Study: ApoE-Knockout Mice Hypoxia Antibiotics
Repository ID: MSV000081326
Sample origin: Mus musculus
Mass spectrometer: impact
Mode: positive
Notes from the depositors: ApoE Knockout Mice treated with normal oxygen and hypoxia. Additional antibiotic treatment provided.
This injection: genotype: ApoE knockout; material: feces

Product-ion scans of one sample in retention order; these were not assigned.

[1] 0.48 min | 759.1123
680.522 : 3%; 624.042 : 5%; 623.031 : 18%; 622.029 : 100%; 621.901 : 4%; 561.580 : 5%; 552.177 : 3%; 540.012 : 5%;
517.581 : 3%; 514.075 : 3%; 513.583 : 3%; 369.076 : 3%; 352.387 : 4%; 138.091 : 6%; 136.058 : 3%; 122.067 : 4%;
121.065 : 40%; 103.055 : 5%

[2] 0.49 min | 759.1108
738.210 : 3%; 638.103 : 3%; 624.033 : 5%; 623.030 : 18%; 622.028 : 100%; 621.923 : 7%; 621.888 : 4%; 602.009 : 3%;
558.016 : 7%; 540.005 : 4%; 351.957 : 4%; 250.940 : 3%; 159.024 : 3%; 138.092 : 17%; 122.067 : 9%; 121.065 : 63%;
121.030 : 3%; 103.054 : 4%

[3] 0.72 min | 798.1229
623.034 : 3%; 622.028 : 17%; 178.106 : 3%; 177.101 : 6%; 161.080 : 15%; 160.076 : 100%; 132.081 : 2%

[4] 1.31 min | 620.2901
558.016 : 36%; 541.009 : 12%; 540.006 : 100%; 477.989 : 44%; 475.994 : 25%; 457.984 : 7%; 455.987 : 23%; 415.971 : 18%;
413.976 : 19%; 393.971 : 20%; 352.944 : 7%; 351.961 : 13%; 331.955 : 15%; 329.959 : 7%; 309.951 : 6%; 289.947 : 9%;
287.948 : 7%; 269.939 : 8%

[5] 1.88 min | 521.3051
473.279 : 33%; 298.171 : 28%; 279.133 : 28%; 234.150 : 42%; 215.139 : 49%; 197.130 : 42%; 187.148 : 38%; 185.129 : 75%;
185.095 : 45%; 175.117 : 29%; 169.134 : 100%; 158.095 : 28%; 157.134 : 77%; 157.099 : 43%; 136.078 : 26%; 120.080 : 39%;
110.070 : 26%; 86.097 : 55%

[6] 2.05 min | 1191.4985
1111.539 : 8%; 1032.593 : 7%; 1031.585 : 10%; 1014.577 : 5%; 1013.578 : 11%; 516.297 : 14%; 514.282 : 6%; 500.288 : 5%;
499.290 : 16%; 498.287 : 50%; 482.277 : 6%; 481.280 : 17%; 480.278 : 63%; 478.260 : 10%; 464.267 : 7%; 463.269 : 27%;
462.267 : 100%; 337.253 : 11%

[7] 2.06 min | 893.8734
516.299 : 6%; 499.290 : 8%; 498.287 : 24%; 496.272 : 3%; 481.281 : 12%; 480.276 : 38%; 478.261 : 12%; 464.267 : 9%;
463.269 : 28%; 462.267 : 100%; 460.253 : 5%; 338.254 : 6%; 337.253 : 24%; 335.235 : 3%; 319.242 : 5%; 227.143 : 4%;
208.063 : 4%; 126.021 : 4%

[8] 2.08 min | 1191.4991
1112.545 : 6%; 1111.540 : 10%; 1032.591 : 7%; 1031.589 : 13%; 1014.577 : 7%; 1013.577 : 13%; 517.302 : 5%; 516.297 : 17%;
500.287 : 6%; 499.291 : 18%; 498.287 : 58%; 481.279 : 22%; 480.277 : 78%; 478.262 : 7%; 464.269 : 8%; 463.271 : 31%;
462.267 : 100%; 337.252 : 12%

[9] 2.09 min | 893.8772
516.300 : 5%; 499.291 : 7%; 498.288 : 26%; 482.274 : 4%; 481.279 : 18%; 480.277 : 47%; 479.266 : 4%; 478.262 : 9%;
465.270 : 4%; 464.269 : 8%; 463.270 : 32%; 462.267 : 100%; 338.257 : 9%; 337.252 : 26%; 319.241 : 5%; 227.143 : 4%;
208.065 : 5%; 126.023 : 4%

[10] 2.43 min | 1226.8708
818.581 : 3%; 817.577 : 5%; 409.294 : 3%; 392.286 : 5%; 391.284 : 16%; 375.280 : 4%; 374.277 : 26%; 373.274 : 100%;
357.270 : 3%; 356.266 : 19%; 355.264 : 71%; 337.253 : 6%

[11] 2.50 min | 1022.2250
818.582 : 2%; 817.578 : 3%; 393.290 : 2%; 392.287 : 14%; 391.284 : 57%; 375.279 : 3%; 374.277 : 22%; 373.274 : 100%;
356.267 : 16%; 355.264 : 69%; 337.253 : 7%; 159.117 : 3%

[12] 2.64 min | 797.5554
390.272 : 6%; 389.268 : 25%; 374.277 : 14%; 373.273 : 64%; 371.256 : 20%; 358.285 : 6%; 357.279 : 32%; 356.266 : 21%;
355.263 : 100%; 354.251 : 6%; 353.246 : 28%; 337.249 : 9%; 335.238 : 13%; 247.169 : 7%; 235.169 : 6%; 161.134 : 6%;
159.117 : 7%; 135.120 : 7%

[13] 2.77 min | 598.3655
470.263 : 2%; 345.181 : 2%; 305.180 : 2%; 304.174 : 6%; 303.170 : 12%; 182.108 : 3%; 181.106 : 19%; 180.103 : 100%;
124.076 : 3%

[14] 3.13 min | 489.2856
487.343 : 19%; 316.200 : 10%; 315.194 : 20%; 314.185 : 9%; 285.186 : 9%; 269.192 : 9%; 267.176 : 23%; 227.144 : 14%;
204.108 : 9%; 203.107 : 28%; 188.118 : 12%; 187.112 : 100%; 184.074 : 45%; 173.098 : 12%; 162.119 : 9%; 135.118 : 10%;
125.005 : 9%; 119.082 : 9%

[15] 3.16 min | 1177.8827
786.594 : 5%; 785.591 : 11%; 376.293 : 4%; 375.290 : 20%; 359.286 : 3%; 358.283 : 24%; 357.280 : 100%; 339.269 : 3%

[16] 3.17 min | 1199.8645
808.575 : 7%; 807.572 : 12%; 434.296 : 3%; 433.293 : 17%; 417.288 : 3%; 416.285 : 22%; 415.282 : 100%; 413.266 : 6%

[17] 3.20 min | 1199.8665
808.576 : 8%; 807.573 : 14%; 434.295 : 5%; 433.292 : 20%; 417.287 : 3%; 416.285 : 22%; 415.282 : 100%; 413.265 : 2%

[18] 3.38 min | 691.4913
689.412 : 8%; 358.282 : 23%; 357.279 : 100%; 357.219 : 8%; 340.275 : 6%; 339.267 : 8%; 315.201 : 7%; 301.218 : 7%;
299.201 : 13%; 275.198 : 9%; 253.195 : 21%; 229.198 : 7%; 215.180 : 8%; 207.136 : 6%; 189.164 : 6%; 187.110 : 5%;
175.148 : 8%; 135.117 : 6%

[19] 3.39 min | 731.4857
729.436 : 8%; 415.286 : 14%; 414.263 : 9%; 413.266 : 28%; 341.207 : 18%; 340.246 : 14%; 340.197 : 26%; 339.248 : 32%;
339.193 : 100%; 337.232 : 14%; 335.216 : 10%; 322.184 : 24%; 321.183 : 62%; 317.177 : 8%; 269.187 : 14%; 187.115 : 10%;
184.076 : 47%; 177.055 : 17%

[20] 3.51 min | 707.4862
705.452 : 5%; 705.390 : 6%; 357.276 : 3%; 317.208 : 14%; 316.200 : 26%; 315.196 : 100%; 299.201 : 3%; 269.195 : 6%;
253.192 : 3%; 251.183 : 3%; 227.139 : 4%; 215.144 : 3%; 188.113 : 2%; 187.113 : 17%; 184.074 : 7%; 151.079 : 3%;
117.071 : 2%; 107.087 : 2%

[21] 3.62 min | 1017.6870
1017.681 : 12%; 544.338 : 2%; 524.362 : 3%; 523.357 : 11%; 522.355 : 31%; 520.336 : 3%; 519.326 : 3%; 518.321 : 7%;
510.355 : 2%; 498.350 : 2%; 497.343 : 13%; 496.339 : 53%; 478.331 : 4%; 460.251 : 3%; 459.249 : 5%; 185.077 : 5%;
184.074 : 100%; 104.107 : 9%

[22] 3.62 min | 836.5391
544.337 : 3%; 520.328 : 8%; 519.323 : 29%; 518.322 : 100%; 461.257 : 4%; 460.251 : 23%; 459.248 : 87%; 459.153 : 3%;
313.271 : 3%; 184.074 : 5%; 146.983 : 5%; 104.107 : 33%; 86.097 : 4%

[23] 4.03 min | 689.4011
689.398 : 100%; 687.393 : 16%; 687.287 : 8%; 374.184 : 8%; 361.200 : 8%; 357.204 : 12%; 355.185 : 16%; 353.232 : 11%;
339.201 : 9%; 318.214 : 8%; 317.213 : 9%; 251.180 : 9%; 209.121 : 10%; 187.087 : 9%; 184.077 : 9%; 179.108 : 14%;
149.134 : 7%; 105.070 : 8%

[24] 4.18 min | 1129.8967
361.301 : 2%; 360.298 : 21%; 359.295 : 100%; 342.287 : 4%; 341.284 : 11%; 323.273 : 5%; 263.201 : 3%; 249.186 : 3%;
237.184 : 2%; 223.170 : 3%; 209.155 : 3%; 195.139 : 3%; 191.180 : 2%; 177.165 : 3%; 163.149 : 3%; 149.133 : 3%

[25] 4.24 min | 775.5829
773.423 : 11%; 772.492 : 10%; 487.377 : 7%; 401.288 : 10%; 400.290 : 33%; 399.287 : 100%; 399.223 : 10%; 333.207 : 8%;
293.207 : 7%; 273.185 : 8%; 269.183 : 9%; 265.164 : 7%; 253.197 : 11%; 193.132 : 7%; 185.078 : 10%; 184.074 : 57%;
159.120 : 6%; 135.121 : 7%

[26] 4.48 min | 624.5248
622.029 : 100%; 558.017 : 6%; 541.004 : 2%; 540.007 : 14%; 477.991 : 7%; 475.993 : 5%; 455.985 : 4%; 415.973 : 3%;
413.978 : 2%; 393.970 : 4%; 351.962 : 2%; 331.956 : 2%; 325.262 : 3%; 324.259 : 22%; 323.256 : 96%; 289.945 : 2%

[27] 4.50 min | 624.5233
622.029 : 100%; 558.017 : 6%; 541.008 : 2%; 540.005 : 15%; 477.990 : 7%; 475.994 : 4%; 455.988 : 3%; 413.975 : 3%;
393.971 : 4%; 324.259 : 4%; 323.255 : 16%

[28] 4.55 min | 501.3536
501.355 : 100%; 499.359 : 9%; 498.368 : 8%; 419.290 : 7%; 320.102 : 7%; 315.182 : 7%; 253.197 : 7%; 227.139 : 8%;
203.181 : 7%; 197.077 : 7%; 187.111 : 7%; 167.074 : 7%; 165.094 : 10%; 149.094 : 8%; 147.095 : 7%; 137.137 : 6%;
133.089 : 7%; 109.099 : 7%

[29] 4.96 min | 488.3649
488.368 : 100%; 485.358 : 35%; 406.255 : 31%; 352.323 : 29%; 316.248 : 29%; 247.178 : 29%; 217.120 : 28%; 205.053 : 34%;
197.081 : 58%; 187.115 : 34%; 184.073 : 32%; 174.094 : 28%; 173.136 : 29%; 151.073 : 30%; 147.081 : 30%; 111.080 : 30%;
109.106 : 35%; 93.071 : 34%

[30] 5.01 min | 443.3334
443.334 : 100%; 340.319 : 8%; 283.266 : 7%; 269.227 : 7%; 239.056 : 7%; 229.192 : 8%; 227.187 : 7%; 215.183 : 7%;
201.162 : 11%; 183.125 : 8%; 177.089 : 7%; 173.139 : 7%; 165.095 : 13%; 161.133 : 7%; 147.115 : 8%; 147.081 : 7%;
95.088 : 7%; 79.055 : 7%

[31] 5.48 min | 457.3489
457.350 : 100%; 424.399 : 7%; 287.255 : 6%; 282.154 : 5%; 265.109 : 6%; 261.133 : 14%; 245.176 : 6%; 229.122 : 6%;
197.135 : 5%; 190.111 : 6%; 185.134 : 5%; 177.134 : 7%; 167.105 : 9%; 161.136 : 6%; 157.064 : 6%; 149.058 : 6%;
119.088 : 6%; 93.071 : 6%
